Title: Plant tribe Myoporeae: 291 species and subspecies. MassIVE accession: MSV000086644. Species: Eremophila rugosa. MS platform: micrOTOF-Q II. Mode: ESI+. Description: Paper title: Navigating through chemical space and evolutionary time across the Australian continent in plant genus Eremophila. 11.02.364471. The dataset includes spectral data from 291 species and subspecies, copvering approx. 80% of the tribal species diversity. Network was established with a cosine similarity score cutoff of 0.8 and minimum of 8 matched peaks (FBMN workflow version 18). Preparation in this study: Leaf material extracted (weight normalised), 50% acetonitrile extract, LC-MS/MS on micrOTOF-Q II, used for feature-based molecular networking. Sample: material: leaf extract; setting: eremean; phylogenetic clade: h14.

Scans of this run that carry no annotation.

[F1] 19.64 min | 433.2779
71.085 108
99.080 134
161.095 67
162.098 30
177.052 20
187.075 22
187.108 24
191.072 136
192.075 21
205.086 999
206.089 119
215.158 26
219.101 107
229.163 18
243.171 36
257.190 35
273.222 35
281.184 26
299.197 84
300.203 21
317.210 107
318.211 26

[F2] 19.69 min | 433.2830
71.087 61
99.082 179
161.098 53
165.047 22
177.054 33
187.076 48
191.071 145
192.081 27
201.118 19
205.085 999
206.093 120
215.135 28
219.105 72
229.126 21
229.160 62
243.175 43
257.189 48
273.222 29
281.195 20
299.198 83
300.200 25
317.216 81

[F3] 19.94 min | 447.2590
69.070 350
73.064 82
97.065 999
98.065 87
115.075 68
177.091 103
181.054 74
203.071 247
204.076 65
207.065 146
221.083 824
222.083 60
231.138 62
235.102 137
259.177 71
289.215 88
299.126 118
315.195 333
316.190 94
333.212 365
334.205 68
411.253 185

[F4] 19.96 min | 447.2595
69.071 198
97.065 854
115.075 93
123.046 74
177.090 129
181.052 94
203.070 280
205.090 85
207.076 119
217.087 108
221.081 999
222.084 169
235.103 85
259.187 72
289.220 75
299.126 158
315.193 498
316.201 83
317.141 84
333.203 370
334.207 76
411.245 78

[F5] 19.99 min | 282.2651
67.053 195
69.071 824
71.086 426
79.053 203
81.068 323
83.086 853
85.101 189
86.061 217
93.069 302
95.086 462
97.064 362
97.101 999
100.076 167
107.085 339
109.104 166
111.082 263
111.117 222
114.090 384
121.100 195
128.105 151
135.118 234
142.122 159

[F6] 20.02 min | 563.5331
97.097 54
111.113 56
135.117 78
142.123 66
157.189 54
223.195 65
247.233 64
265.252 143
282.281 999
283.286 241

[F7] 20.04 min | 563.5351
69.068 39
97.094 36
135.121 31
151.181 31
213.175 33
247.244 108
265.256 62
266.261 36
282.277 999
283.281 186

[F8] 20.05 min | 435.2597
85.066 346
103.076 100
177.064 76
181.052 111
203.070 454
207.068 71
217.085 86
221.081 999
222.087 100
231.096 59
235.097 109
245.149 57
259.130 71
259.155 102
287.203 84
287.243 57
315.193 474
316.199 126
333.204 352
334.216 68
417.257 54
418.255 46

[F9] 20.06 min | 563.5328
114.090 124
128.103 63
151.167 52
153.164 79
170.152 59
247.250 141
265.256 262
282.278 999
283.278 354

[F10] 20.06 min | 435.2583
85.066 336
103.075 101
177.091 51
181.054 105
203.072 316
207.065 137
208.063 37
217.084 110
221.081 999
222.084 126
231.104 40
235.094 96
245.113 52
245.146 42
259.134 85
259.171 64
273.181 82
289.232 42
315.197 479
316.201 107
333.208 270
334.211 38

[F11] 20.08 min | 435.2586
85.065 420
103.076 225
163.041 54
181.046 64
191.067 55
203.070 461
204.070 55
205.086 72
207.065 124
217.086 74
221.082 999
222.087 160
231.103 116
235.098 75
245.130 61
259.132 134
287.199 102
315.196 642
316.198 155
333.207 336
334.209 123
417.260 51

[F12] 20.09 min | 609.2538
282.275 482
591.264 999
591.346 569
592.267 488

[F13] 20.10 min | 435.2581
85.066 396
103.076 140
177.086 41
181.051 39
203.072 414
204.075 81
205.082 43
207.067 150
217.085 83
221.083 999
222.086 198
231.102 81
235.098 64
245.153 58
259.132 134
273.181 55
287.204 103
315.195 690
316.199 207
333.204 416
334.210 137
417.282 48

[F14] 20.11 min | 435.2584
85.065 306
103.075 137
181.049 129
189.059 62
203.073 256
205.087 53
207.068 151
217.084 42
221.081 999
222.082 119
232.108 37
235.094 70
245.117 60
245.157 71
259.138 116
273.181 54
287.206 36
315.196 544
316.199 107
333.203 368
334.209 112
417.269 70

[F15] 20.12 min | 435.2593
85.065 301
103.078 129
181.045 43
203.069 287
205.084 71
207.066 120
217.085 122
221.081 999
222.084 133
231.101 43
231.146 48
235.096 59
245.116 41
259.145 78
273.191 42
287.199 76
315.197 495
316.201 122
317.210 39
333.204 278
334.208 61
417.279 38

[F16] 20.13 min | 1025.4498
221.079 214
245.077 90
315.191 200
325.075 69
333.206 999
334.211 225
431.210 87
431.247 109
495.242 103
657.263 428
658.268 182
659.280 72
674.287 63
675.283 362
675.392 96
676.289 138
677.284 64
989.460 363
990.434 113
991.455 62
1007.483 176
1008.476 184

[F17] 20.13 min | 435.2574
85.065 396
103.075 190
177.066 46
189.056 48
203.070 456
204.072 49
205.092 72
207.065 114
217.083 55
221.081 999
222.083 136
231.102 66
235.100 45
259.130 110
259.166 97
273.187 75
287.204 66
315.198 591
316.199 152
333.208 316
334.209 62
417.278 58

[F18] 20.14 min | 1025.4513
203.070 57
221.083 107
222.079 48
295.066 66
315.191 260
316.212 84
333.206 999
334.208 159
343.079 48
431.198 77
432.185 55
657.273 294
658.272 123
658.350 69
675.275 250
676.288 164
989.463 161
990.467 132
1006.460 47
1007.475 197
1007.632 55
1008.472 118

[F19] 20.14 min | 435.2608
85.065 318
86.068 52
103.079 114
181.055 75
203.070 359
207.066 113
217.084 97
221.082 999
222.083 112
231.102 71
235.101 105
245.117 67
259.150 85
273.183 126
277.142 49
287.196 77
315.194 595
315.299 56
316.197 171
333.206 266
334.214 62
417.274 62

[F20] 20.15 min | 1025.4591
108.130 57
221.078 182
245.087 57
315.195 248
316.187 58
333.205 999
334.207 189
431.201 96
431.255 55
657.269 395
658.275 189
658.341 115
675.279 338
676.292 86
677.364 52
989.490 196
989.578 102
990.473 193
991.444 58
1007.475 173
1008.478 86
1025.444 77

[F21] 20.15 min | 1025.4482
221.085 222
245.099 52
295.061 77
315.197 338
316.205 88
333.206 999
334.213 233
343.078 61
431.199 65
657.268 443
658.270 202
658.340 105
673.273 56
675.270 547
675.342 239
676.272 233
989.501 297
989.631 73
990.508 145
991.456 53
1007.488 303
1008.461 109

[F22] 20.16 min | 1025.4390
221.080 264
222.090 58
233.046 54
315.192 230
333.204 999
333.306 75
334.208 242
343.096 61
431.224 95
432.221 82
657.268 464
658.276 150
659.273 85
675.277 400
676.277 166
989.466 214
989.582 104
990.468 58
1007.478 300
1008.374 69
1008.497 188
1009.503 110

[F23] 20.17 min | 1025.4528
221.081 180
315.199 163
325.071 65
333.206 999
334.208 192
335.220 35
431.201 63
432.204 34
647.426 51
657.272 273
658.268 166
675.268 230
676.275 164
677.264 61
745.403 44
987.485 35
989.489 127
990.457 113
1007.462 144
1007.737 45
1008.489 74
1009.461 40

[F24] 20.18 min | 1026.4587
221.082 176
245.087 75
246.134 41
315.190 175
316.213 72
333.205 999
334.215 182
431.196 100
639.255 46
657.269 316
658.274 150
659.268 43
659.307 55
675.275 361
676.288 131
750.877 57
989.471 202
990.482 144
991.476 68
1007.477 227
1008.477 165
1009.477 103

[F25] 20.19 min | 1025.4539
221.082 225
315.192 254
316.210 60
325.069 52
333.207 999
334.211 349
431.205 128
657.269 444
658.276 172
659.291 55
674.298 66
675.281 410
676.305 143
677.284 60
727.396 57
989.476 187
990.460 139
1007.482 236
1008.508 139
1008.548 124
1009.471 65
1009.570 60

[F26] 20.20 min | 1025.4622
221.079 118
245.084 34
315.195 150
333.205 999
334.209 186
335.314 40
343.072 52
431.204 109
657.264 376
658.276 255
675.277 257
675.343 159
676.280 103
676.374 79
677.262 51
873.479 42
989.465 232
990.445 95
991.473 93
1007.476 217
1008.489 100
1009.498 49

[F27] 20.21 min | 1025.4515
221.089 118
245.085 55
315.194 118
316.206 69
333.207 999
334.206 225
431.205 100
559.274 45
657.271 324
658.269 190
658.357 75
659.286 81
675.280 389
676.302 112
677.271 49
989.478 202
990.437 121
990.553 84
1007.490 204
1007.666 47
1008.483 167
1009.455 102

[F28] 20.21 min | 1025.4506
221.079 199
221.134 47
315.198 127
316.188 51
333.205 999
334.209 269
343.140 60
431.202 114
657.260 371
658.260 123
675.282 410
675.523 42
676.287 186
745.378 62
984.544 49
989.460 186
990.451 127
991.473 72
1007.474 229
1008.457 99
1009.470 64
1025.449 110

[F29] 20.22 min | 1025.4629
221.080 173
295.062 64
315.192 340
333.208 999
334.207 255
335.212 77
431.214 139
432.212 53
657.264 422
658.280 182
658.364 99
675.274 562
676.290 149
677.293 47
989.472 216
989.649 62
990.456 131
990.536 101
1007.481 173
1007.599 107
1008.482 167
1008.585 108

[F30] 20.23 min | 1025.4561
221.082 132
315.193 140
333.207 999
334.207 324
431.207 138
432.214 55
657.264 419
658.266 159
659.297 52
674.265 51
675.277 438
676.283 156
677.311 58
745.384 55
779.419 59
989.465 212
990.487 126
991.465 73
1007.469 233
1007.611 103
1008.466 176
1008.655 65

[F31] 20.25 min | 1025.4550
221.078 205
222.079 72
245.079 74
295.076 55
315.194 186
316.199 69
333.203 999
334.211 336
344.117 50
431.202 93
657.260 491
658.266 220
659.251 104
675.285 436
676.279 158
677.276 101
745.411 61
989.450 154
990.451 210
1007.475 354
1008.485 223
1009.475 87

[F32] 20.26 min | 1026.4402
221.080 279
315.193 222
316.202 135
333.207 999
334.205 270
431.223 62
559.273 77
657.266 467
658.264 159
659.272 80
675.284 358
676.281 237
676.411 76
677.252 67
677.316 74
989.464 196
990.453 155
1007.485 387
1007.613 67
1008.491 184
1008.612 86
1009.462 78

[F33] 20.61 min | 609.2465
411.280 288
422.315 267
533.127 262
559.239 331
591.268 999
592.273 540

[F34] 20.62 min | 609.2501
559.221 294
560.231 137
591.261 999
592.266 475
592.356 227
593.256 235

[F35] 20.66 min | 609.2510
531.255 104
532.237 65
550.241 60
559.230 90
560.226 74
560.640 54
590.146 53
591.259 999
591.416 69
592.269 406
593.260 138
593.320 64

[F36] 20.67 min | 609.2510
361.132 48
486.199 85
531.239 189
532.311 51
550.248 54
551.267 59
559.248 140
560.320 65
577.230 77
591.260 999
591.474 56
592.263 486
593.270 118
593.366 93

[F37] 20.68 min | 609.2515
504.238 54
523.234 65
531.237 141
532.249 72
549.226 70
549.308 55
550.227 59
559.275 82
560.233 63
577.243 86
578.260 59
584.969 64
591.260 999
592.265 470
593.227 83
593.278 167

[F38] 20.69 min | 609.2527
203.179 66
504.307 63
515.316 69
531.246 156
549.238 114
550.244 86
559.242 88
571.162 62
577.242 77
591.260 999
592.247 484
592.365 125

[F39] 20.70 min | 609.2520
173.149 100
221.183 102
453.040 80
531.234 110
550.248 146
559.253 121
560.228 85
589.276 89
591.260 999
592.255 451
593.259 130

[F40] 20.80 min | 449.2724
71.085 183
99.080 383
117.090 152
135.127 65
181.055 81
193.047 55
203.073 314
204.074 82
207.064 101
209.089 66
221.080 999
222.083 259
246.173 82
259.132 113
273.188 71
315.195 539
316.206 147
331.236 64
333.206 397
333.288 57
334.217 95
431.273 71

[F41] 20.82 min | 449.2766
71.086 392
72.088 43
99.081 462
117.092 152
181.056 103
189.055 61
203.075 318
207.063 155
221.083 999
222.080 100
222.125 54
231.131 45
235.092 94
245.147 76
246.152 43
259.131 77
273.230 45
289.287 45
315.195 451
316.203 103
333.210 621
334.215 101

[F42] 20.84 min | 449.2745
71.086 233
99.081 423
117.092 108
118.092 37
163.048 58
181.054 43
189.055 35
203.072 245
207.066 83
217.086 67
221.081 999
222.088 115
235.110 42
245.150 39
259.144 38
277.162 35
289.212 38
315.195 498
316.195 135
333.206 559
334.217 104
431.277 48

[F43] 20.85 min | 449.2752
71.084 310
99.080 429
100.082 52
117.091 103
203.071 204
203.131 35
204.073 59
207.070 109
217.100 43
221.081 999
222.085 155
235.098 40
245.115 47
259.136 98
273.172 42
277.140 45
291.165 36
315.193 298
316.199 91
333.206 377
334.206 134
432.295 36

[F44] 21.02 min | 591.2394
371.147 999

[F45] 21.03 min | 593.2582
533.248 237
591.267 999
591.344 413

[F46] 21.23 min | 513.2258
145.024 30
163.040 999
164.041 111
191.103 133
203.065 35
221.081 35
334.205 32
365.121 41

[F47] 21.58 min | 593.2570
313.273 999
533.260 861
534.270 999

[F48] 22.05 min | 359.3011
67.053 196
69.069 267
71.085 999
72.090 110
81.070 464
83.087 344
85.101 804
93.071 70
95.086 973
96.092 69
97.102 356
99.121 104
109.101 505
110.106 45
111.119 262
113.132 115
123.117 238
127.143 65
137.133 169
267.270 185
285.279 85
341.305 245

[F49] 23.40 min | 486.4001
81.070 58
85.065 91
91.052 50
97.101 77
109.106 80
121.101 55
123.111 55
133.102 354
151.111 687
152.122 71
169.123 517
169.208 83
170.124 61
187.133 999
188.139 56
189.136 58
247.244 79
265.258 320
266.268 69
451.372 98
452.392 75

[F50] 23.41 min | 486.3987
71.049 75
83.084 69
85.065 175
91.056 71
97.102 55
109.103 210
121.104 68
123.127 62
133.100 740
134.102 128
135.118 68
151.112 777
152.116 103
169.123 675
170.124 83
187.135 999
188.136 83
247.245 233
265.255 391
266.254 109
451.377 102
452.377 59

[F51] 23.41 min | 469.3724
71.050 192
81.072 115
85.065 289
95.089 149
97.066 91
107.087 205
109.103 257
111.117 85
121.101 205
133.102 686
134.106 84
135.117 108
149.137 73
151.113 999
152.119 158
169.124 651
170.128 102
187.136 763
188.135 104
247.245 96
248.249 105
265.254 351

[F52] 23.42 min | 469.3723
71.049 95
81.073 118
83.086 160
85.065 355
91.055 76
97.062 129
97.101 117
105.080 71
107.086 283
109.102 329
111.123 77
121.102 79
133.103 882
135.117 106
149.139 89
151.113 999
169.124 783
187.134 852
188.137 154
247.247 148
265.253 410
266.265 84

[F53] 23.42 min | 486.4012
67.056 56
83.083 56
85.064 160
107.086 71
109.102 233
111.116 53
121.102 56
123.118 67
133.101 607
134.106 57
135.114 53
151.113 806
152.116 98
169.122 602
170.129 61
187.134 999
188.137 123
247.245 133
265.252 358
266.253 69
283.268 92
451.390 52

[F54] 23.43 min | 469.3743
81.069 77
83.088 104
85.066 272
91.055 133
97.100 72
105.068 93
107.089 130
109.100 261
121.101 97
123.118 96
133.102 896
134.107 73
135.116 120
151.112 999
152.117 173
169.123 736
170.127 122
187.134 883
247.238 136
248.254 73
265.253 340
266.256 151

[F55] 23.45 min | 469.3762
71.051 81
81.069 79
85.067 346
105.070 80
107.087 273
109.101 429
111.124 98
121.102 152
123.116 107
133.103 606
134.109 135
135.116 136
149.130 101
151.112 999
152.118 106
169.124 622
170.124 90
187.134 920
188.137 69
247.247 159
265.253 328
266.250 84

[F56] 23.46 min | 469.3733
67.055 120
71.052 138
83.048 78
85.066 246
91.055 119
95.085 93
97.069 95
105.071 65
107.086 185
109.102 289
121.099 111
123.114 109
133.102 584
134.107 126
151.114 999
152.112 98
169.123 601
177.162 74
187.136 879
188.134 122
247.245 173
265.255 251

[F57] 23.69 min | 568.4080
81.069 496
107.085 459
119.087 721
133.101 713
138.105 459
145.102 864
147.117 489
157.102 631
159.117 645
173.132 659
175.147 580
185.132 522
187.147 629
197.131 682
201.162 500
209.136 506
211.149 541
241.191 459
338.268 924
339.266 622
430.323 555
476.370 999

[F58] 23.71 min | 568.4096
105.070 274
107.090 282
119.087 715
121.100 405
133.102 730
135.117 403
145.103 527
157.102 294
159.119 430
171.118 356
173.135 379
175.148 582
185.129 557
187.145 277
197.135 435
201.165 302
223.147 360
338.262 999
339.264 333
430.329 475
476.365 707
477.364 287

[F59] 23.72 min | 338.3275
69.070 774
71.084 402
81.071 319
83.086 999
85.102 398
86.062 242
95.085 461
97.065 284
97.102 743
100.078 310
107.089 190
109.102 314
111.081 226
111.119 343
114.091 290
121.103 169
125.096 168
125.134 183
128.107 265
135.117 313
142.122 163
149.131 237

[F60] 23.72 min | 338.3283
67.055 251
69.071 714
71.086 323
79.054 170
81.072 242
83.086 999
85.102 399
93.069 157
95.086 371
97.066 317
97.102 897
100.077 382
109.106 236
111.080 309
111.118 499
114.093 561
121.102 390
125.098 309
125.134 166
135.119 371
149.132 180
303.312 209

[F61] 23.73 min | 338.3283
69.071 770
71.085 405
81.070 393
83.086 999
85.101 374
95.085 329
97.066 311
97.101 773
100.076 220
107.086 323
109.103 307
111.080 297
111.117 409
114.093 378
121.102 297
123.119 197
125.095 280
128.106 272
135.117 359
149.133 186
156.135 145
303.309 172

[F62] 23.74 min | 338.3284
67.057 198
69.071 415
71.085 482
81.072 281
83.085 999
85.102 202
93.073 212
95.088 364
97.065 307
97.103 681
100.076 318
107.087 171
109.101 269
111.085 148
111.119 254
114.093 285
121.102 240
125.134 190
128.108 211
135.117 220
149.136 188
163.151 262

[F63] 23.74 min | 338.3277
69.070 481
71.085 397
79.054 133
81.070 371
83.085 999
85.101 267
86.061 143
93.071 227
95.086 410
97.066 186
97.102 867
100.078 288
107.085 161
109.103 231
111.081 169
111.120 201
114.094 234
121.103 246
125.093 155
128.109 272
135.120 298
149.135 300
